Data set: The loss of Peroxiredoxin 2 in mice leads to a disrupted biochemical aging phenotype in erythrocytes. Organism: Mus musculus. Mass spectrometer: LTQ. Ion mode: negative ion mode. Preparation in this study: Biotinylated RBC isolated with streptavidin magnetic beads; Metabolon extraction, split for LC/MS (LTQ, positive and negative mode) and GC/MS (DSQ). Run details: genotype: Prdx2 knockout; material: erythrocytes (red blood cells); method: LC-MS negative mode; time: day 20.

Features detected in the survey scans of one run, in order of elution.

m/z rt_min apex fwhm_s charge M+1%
243.2 6.19 8.4e3 6 - -
397.2 6.19 7.6e3 2 - -
731.5 6.19 7.4e3 3 1 59
464.0 6.19 6.8e3 6 - -
775.8 6.19 4.2e3 10 - -
797.4 6.19 3.9e3 5 - -
828.3 6.19 3.4e3 5 - -
614.5 6.19 2.1e3 4 - -
597.4 6.19 2.0e3 5 - -
795.6 6.20 9.6e3 4 - -
871.2 6.20 9.3e3 10 - -
527.9 6.20 8.5e3 2 - -
857.5 6.20 6.8e3 3 - -
359.2 6.20 6.5e3 6 - -
804.0 6.20 6.0e3 4 - -
693.6 6.20 5.1e3 7 - -
338.6 6.20 4.1e3 2 - -
366.7 6.20 4.1e3 4 - -
431.3 6.20 3.6e3 8 - -
221.2 6.20 3.4e3 9 - -
238.3 6.20 3.0e3 6 - -
482.4 6.20 2.8e3 6 - -
826.8 6.20 2.5e3 6 - -
746.7 6.20 2.4e3 3 - -
501.0 6.20 2.3e3 3 - -
553.5 6.20 2.2e3 7 - -
273.3 6.20 2.2e3 7 - -
263.3 6.20 2.1e3 3 - -
708.1 6.21 4.3e3 3 - -
738.5 6.21 3.3e3 6 - -
724.5 6.21 2.7e3 5 - -
591.8 6.21 2.4e3 4 - -
422.5 6.21 2.0e3 5 - -
872.6 6.22 1.1e4 8 - -
636.8 6.22 9.2e3 2 - -
668.3 6.22 4.9e3 4 - -
707.5 6.22 3.9e3 3 - -
520.5 6.22 3.3e3 4 - -
431.6 6.22 2.9e3 14 - -
390.8 6.22 2.8e3 5 - -
724.9 6.22 2.6e3 6 - -
455.5 6.22 2.4e3 4 - -
541.9 6.22 1.8e3 2 - -
852.3 6.22 1.8e3 6 - -
322.5 6.22 1.5e3 4 - -
830.3 6.22 6.6e3 5 - -
805.1 6.22 5.9e3 2 - -
865.7 6.22 5.0e3 3 - -
315.4 6.22 3.7e3 2 - -
895.9 6.22 3.3e3 3 - -
217.2 6.22 2.6e3 3 - -
451.5 6.22 1.6e3 5 - -
886.9 6.23 5.9e3 3 1 89
382.5 6.23 5.8e3 3 - -
820.7 6.23 5.5e3 3 - -
735.1 6.23 5.3e3 5 - -
843.8 6.23 4.1e3 7 - -
339.5 6.23 3.7e3 2 - -
879.6 6.23 3.7e3 5 - -
397.9 6.23 3.4e3 6 - -
258.5 6.23 3.3e3 4 - -
437.6 6.23 3.3e3 7 - -
901.7 6.23 3.1e3 6 - -
749.3 6.23 2.8e3 3 - -
379.4 6.23 2.7e3 7 - -
931.0 6.23 2.4e3 6 - -
838.2 6.23 2.3e3 2 - -
812.7 6.23 2.1e3 4 - -
228.3 6.24 8.1e3 15 - -
689.3 6.24 5.4e3 4 - -
329.5 6.24 4.5e3 4 - -
554.6 6.24 4.2e3 4 - -
438.5 6.24 3.6e3 3 - -
817.8 6.24 3.2e3 6 - -
268.3 6.24 2.8e3 5 - -
929.7 6.24 2.7e3 6 - -
430.2 6.24 2.7e3 3 - -
905.9 6.24 2.2e3 3 - -
240.4 6.24 1.5e3 5 - -
618.5 6.24 1.4e3 3 - -
747.6 6.24 9.6e2 3 - -
464.4 6.24 8.3e3 3 - -
885.1 6.24 7.1e3 3 - -
709.6 6.24 5.8e3 2 - -
339.1 6.24 5.0e3 5 - -
884.1 6.24 4.9e3 8 - -
694.0 6.24 4.7e3 4 - -
825.3 6.24 4.2e3 3 - -
423.3 6.24 3.6e3 4 - -
419.3 6.24 3.5e3 6 - -
479.5 6.24 2.9e3 6 - -
399.9 6.24 2.8e3 4 - -
498.5 6.24 2.7e3 4 - -
310.4 6.24 2.7e3 5 - -
427.3 6.24 2.3e3 7 - -
266.4 6.24 2.0e3 3 - -
682.3 6.24 1.9e3 4 - -
677.7 6.25 9.1e3 6 - -
647.6 6.25 7.2e3 5 - -
722.5 6.25 6.4e3 6 1 68
690.0 6.25 4.8e3 4 - -
675.0 6.25 4.6e3 3 - -
508.1 6.25 4.1e3 3 - -
870.0 6.25 3.6e3 3 - -
626.5 6.25 2.5e3 3 - -
388.7 6.25 2.5e3 4 - -
534.7 6.25 2.3e3 3 - -
357.7 6.25 2.1e3 6 - -
673.8 6.25 2.1e3 3 - -
665.8 6.25 1.9e3 3 - -
698.1 6.25 1.6e3 3 - -
361.4 6.25 1.6e3 6 - -
641.6 6.25 1.3e3 4 - -
330.6 6.26 9.3e3 3 - -
635.8 6.26 7.2e3 3 - -
709.1 6.26 6.7e3 12 - -
661.5 6.26 5.6e3 3 - -
369.2 6.26 4.8e3 3 - -
570.6 6.26 4.8e3 7 1 46
555.6 6.26 3.7e3 6 - -
371.3 6.26 3.4e3 2 - -
683.5 6.26 3.0e3 3 - -
794.6 6.26 3.0e3 3 - -
178.0 6.26 3.0e3 4 - -
457.4 6.26 2.7e3 6 - -
904.5 6.26 2.5e3 3 - -
436.7 6.26 2.3e3 5 - -
902.7 6.26 2.3e3 3 - -
337.5 6.26 2.1e3 3 - -
290.2 6.26 2.0e3 7 - -
443.4 6.26 2.0e3 5 - -
593.7 6.26 1.7e3 3 - -
396.6 6.26 8.9e3 3 - -
472.3 6.26 5.9e3 2 - -
826.0 6.26 3.8e3 5 - -
582.7 6.26 3.6e3 3 - -
441.2 6.26 3.4e3 8 - -
733.8 6.26 3.1e3 2 - -
708.3 6.26 3.1e3 2 - -
370.3 6.26 3.0e3 5 - -
394.3 6.26 2.8e3 4 - -
374.2 6.26 2.5e3 2 - -
829.1 6.26 2.4e3 4 - -
428.5 6.26 2.4e3 4 - -
442.4 6.26 2.0e3 6 - -
623.7 6.26 1.9e3 3 - -
656.8 6.26 1.5e3 3 - -
425.2 6.27 1.3e4 2 1 37
654.9 6.27 5.1e3 3 - -
398.5 6.27 4.5e3 6 - -
355.2 6.27 4.5e3 2 - -
693.3 6.27 4.3e3 3 - -
658.4 6.27 3.9e3 6 - -
355.9 6.27 2.2e3 6 - -
502.8 6.27 2.1e3 4 - -
819.2 6.27 2.1e3 3 - -
588.5 6.27 1.9e3 2 - -
748.5 6.27 1.4e3 2 - -
463.5 6.28 3.2e3 4 - -
872.1 6.28 2.7e3 3 - -
828.1 6.28 2.4e3 2 - -
931.5 6.28 2.2e3 3 - -
307.3 6.28 1.1e3 3 - -
274.1 6.29 2.1e3 3 - -
541.6 6.29 1.8e3 1 - -
818.1 6.29 1.7e3 2 - -
821.7 6.29 1.6e3 3 - -
294.4 6.29 1.3e3 3 - -
242.9 6.29 1.1e4 5 - -
357.2 6.29 1.9e3 3 - -
305.3 6.29 1.6e3 3 - -
110.3 6.29 1.4e3 4 - -
264.5 6.30 3.1e3 3 - -
296.4 6.30 1.7e3 3 - -
312.5 6.31 5.6e3 10 - -
250.7 6.32 8.5e3 5 - -
440.6 6.32 5.0e3 7 - -
595.5 6.32 1.4e3 4 - -
507.0 6.32 1.3e3 2 - -
538.4 6.32 1.1e3 3 - -
242.4 6.32 5.1e3 11 - -
142.3 6.32 2.7e3 9 - -
378.3 6.32 2.7e3 6 - -
429.1 6.32 2.3e3 4 - -
416.4 6.32 1.9e3 2 - -
496.0 6.32 1.4e3 1 - -
334.6 6.33 7.9e3 4 - -
367.5 6.33 2.8e3 5 - -
399.2 6.33 2.5e3 2 - -
564.5 6.33 2.4e3 3 1 41
365.3 6.33 2.2e3 7 - -
467.4 6.33 1.9e3 2 - -
471.8 6.33 1.8e3 3 - -
594.6 6.33 1.6e3 3 - -
482.1 6.33 1.5e3 2 - -
466.3 6.33 1.5e3 2 - -
258.3 6.33 1.5e3 2 - -
384.0 6.33 1.4e3 2 - -
342.4 6.33 1.3e3 6 - -
817.2 6.33 1.1e3 3 - -
323.9 6.33 1.1e3 4 - -
476.3 6.33 1.1e3 3 - -
219.2 6.34 7.7e3 5 - -
363.7 6.34 2.5e3 4 - -
332.6 6.34 2.0e3 3 - -
303.2 6.34 1.5e3 6 - -
670.8 6.34 1.5e3 2 - -
265.2 6.34 1.5e3 4 - -
605.6 6.34 1.4e3 4 - -
361.9 6.34 1.1e3 4 - -
274.9 6.35 4.7e3 10 - -
356.6 6.35 4.5e3 7 - -
524.5 6.35 3.4e3 4 - -
338.5 6.35 3.3e3 6 - -
460.7 6.35 3.1e3 2 - -
606.4 6.35 2.4e3 3 - -
272.4 6.35 2.1e3 6 - -
522.8 6.35 2.0e3 3 - -
546.9 6.35 1.8e3 2 - -
321.5 6.35 1.7e3 6 - -
482.6 6.35 1.7e3 5 - -
615.7 6.35 1.5e3 6 1 54
397.4 6.35 1.3e3 3 - -
432.5 6.35 1.3e3 6 - -
413.3 6.35 1.2e3 3 - -
491.4 6.35 1.2e3 3 - -
582.5 6.35 1.1e3 5 - -
304.8 6.35 9.7e2 5 - -
146.1 6.35 9.6e3 24 - -
228.3 6.35 9.3e3 9 - -
440.2 6.35 5.0e3 3 - -
396.0 6.35 3.9e3 4 - -
379.1 6.35 3.2e3 3 - -
249.2 6.35 3.0e3 11 - -
303.5 6.35 2.6e3 7 - -
575.7 6.35 2.4e3 3 - -
350.7 6.35 2.3e3 4 - -
524.1 6.35 2.1e3 2 - -
484.7 6.35 1.7e3 8 - -
754.4 6.35 1.4e3 5 - -
488.0 6.35 1.4e3 5 - -
458.9 6.35 1.3e3 6 - -
474.8 6.35 1.3e3 4 - -
544.4 6.35 1.3e3 6 - -
472.7 6.35 1.3e3 6 - -
408.5 6.35 1.2e3 3 - -
617.4 6.35 1.1e3 3 - -
234.1 6.36 3.1e3 2 - -
388.6 6.36 3.0e3 3 - -
237.2 6.36 2.7e3 2 - -
530.0 6.36 2.6e3 3 - -
377.5 6.36 2.0e3 2 - -
384.5 6.36 1.9e3 7 - -
490.5 6.36 1.7e3 5 - -
478.2 6.36 1.6e3 4 - -
481.7 6.36 1.5e3 3 - -
816.0 6.36 1.5e3 5 - -
413.9 6.36 1.4e3 7 - -
430.7 6.36 1.4e3 11 - -
499.4 6.36 1.2e3 2 - -
274.2 6.37 5.1e3 4 - -
376.8 6.37 2.4e3 5 - -
344.4 6.37 2.2e3 4 - -
459.8 6.37 2.2e3 4 - -
236.2 6.37 2.0e3 12 - -
564.6 6.37 1.9e3 4 - -
218.2 6.37 1.9e3 17 - -
376.1 6.37 1.5e3 3 - -
384.9 6.37 1.4e3 6 - -
562.4 6.37 1.3e3 4 - -
323.4 6.37 1.2e3 6 - -
607.7 6.37 1.1e3 4 - -
381.0 6.37 1.1e3 3 - -
273.1 6.37 3.7e3 6 - -
235.1 6.37 3.4e3 6 - -
415.1 6.37 1.6e3 3 - -
289.1 6.37 1.6e3 4 - -
383.3 6.37 1.5e3 3 - -
336.0 6.37 1.5e3 2 - -
428.4 6.37 1.5e3 4 - -
404.7 6.37 1.3e3 3 - -
543.6 6.37 1.3e3 3 - -
427.4 6.37 1.3e3 2 - -
676.6 6.37 1.2e3 4 - -
371.6 6.37 1.2e3 4 - -
374.3 6.37 1.2e3 3 - -
634.7 6.37 1.2e3 3 - -
533.4 6.37 1.2e3 4 - -
629.6 6.37 1.1e3 3 - -
136.2 6.38 5.8e3 18 - -
258.4 6.38 2.9e3 5 - -
387.6 6.38 1.9e3 7 - -
324.4 6.38 1.8e3 3 - -
458.5 6.38 1.7e3 3 - -
498.4 6.38 1.6e3 3 - -
367.8 6.38 1.5e3 4 - -
437.5 6.38 1.4e3 2 - -
394.8 6.38 1.3e3 4 - -
500.7 6.38 1.3e3 5 - -
347.3 6.38 1.2e3 2 - -
352.6 6.38 1.1e3 3 - -
368.9 6.38 1.1e3 4 - -
622.4 6.38 1.1e3 4 - -
586.7 6.38 1.0e3 7 - -
246.5 6.39 3.8e3 3 - -
380.0 6.39 2.8e3 4 - -
399.9 6.39 2.5e3 2 - -
260.0 6.39 2.1e3 13 - -
493.2 6.39 1.8e3 3 - -
385.9 6.39 1.8e3 5 - -
475.5 6.39 1.7e3 4 - -
402.9 6.39 1.6e3 2 - -
455.5 6.39 1.5e3 4 - -
426.7 6.39 1.5e3 5 - -
355.9 6.39 1.3e3 2 - -
816.8 6.39 1.2e3 4 - -
304.3 6.39 1.0e3 4 - -
846.7 6.39 9.8e2 2 - -
363.1 6.40 3.3e3 6 - -
315.3 6.40 3.1e3 8 - -
264.8 6.40 2.1e3 3 - -
569.7 6.40 2.0e3 3 - -
436.6 6.40 1.8e3 5 - -
489.9 6.40 1.7e3 3 - -
350.0 6.40 1.3e3 3 - -
636.2 6.40 1.3e3 2 - -
421.5 6.40 1.3e3 5 - -
492.4 6.40 1.2e3 6 - -
639.9 6.40 1.1e3 2 - -
652.7 6.40 1.1e3 4 - -
248.3 6.40 2.3e3 4 - -
335.9 6.40 1.7e3 2 - -
397.0 6.40 1.7e3 3 - -
276.0 6.40 1.5e3 5 - -
461.0 6.40 1.4e3 2 - -
374.8 6.40 1.3e3 6 - -
532.4 6.40 1.1e3 5 - -
456.8 6.40 1.1e3 4 - -
207.0 6.41 5.4e3 8 - -
372.6 6.41 2.4e3 5 - -
399.0 6.41 2.0e3 4 - -
338.1 6.41 1.6e3 7 - -
389.0 6.41 1.6e3 4 - -
462.3 6.41 1.2e3 3 - -
386.8 6.41 1.2e3 3 - -
618.1 6.41 1.2e3 6 - -
314.7 6.42 3.6e3 8 - -
327.3 6.42 1.9e3 4 - -
491.4 6.42 1.7e3 2 - -
387.2 6.42 1.3e3 5 - -
371.2 6.42 1.2e3 4 - -
654.5 6.42 1.2e3 4 - -
412.9 6.42 1.1e3 2 - -
250.6 6.42 6.2e3 9 - -
345.6 6.42 2.7e3 3 - -
441.7 6.42 1.8e3 2 - -
494.8 6.42 1.6e3 5 - -
534.5 6.42 1.2e3 3 - -
497.8 6.42 1.2e3 3 - -
619.5 6.42 1.1e3 3 - -
305.2 6.42 1.0e3 6 - -
272.6 6.43 4.8e3 3 - -
204.4 6.43 3.2e3 3 - -
502.6 6.43 1.9e3 3 - -
419.8 6.43 1.9e3 3 - -
531.9 6.43 1.4e3 1 - -
444.8 6.43 1.3e3 3 - -
409.6 6.43 1.1e3 4 - -
382.7 6.43 1.0e3 3 - -
662.3 6.43 9.9e2 5 - -
499.9 6.43 9.6e2 3 - -
251.6 6.44 4.6e3 7 - -
194.3 6.44 4.4e3 9 - -
376.6 6.44 2.7e3 4 - -
450.6 6.44 1.5e3 2 - -
462.0 6.44 1.5e3 3 - -
264.3 6.44 1.4e3 6 - -
448.6 6.44 1.1e3 2 - -
480.0 6.44 1.1e3 3 - -
455.9 6.44 1.1e3 3 - -
385.5 6.44 1.1e3 4 - -
508.4 6.44 9.8e2 5 - -
292.1 6.44 9.8e2 3 - -
349.6 6.44 9.5e2 4 - -
439.6 6.45 1.4e3 4 - -
415.7 6.45 1.4e3 3 - -
398.6 6.45 1.3e3 4 - -
509.7 6.45 1.2e3 6 - -
420.7 6.45 1.2e3 3 - -
427.5 6.45 1.1e3 6 - -
390.7 6.45 1.1e3 3 - -
497.2 6.45 1.1e3 3 - -
429.0 6.45 1.0e3 4 - -
291.0 6.45 1.0e3 4 - -
314.4 6.45 4.0e3 5 - -
302.5 6.45 3.1e3 6 - -
524.5 6.45 1.9e3 2 - -
240.2 6.45 1.9e3 4 - -
443.2 6.45 1.9e3 2 - -
373.5 6.45 1.2e3 5 - -
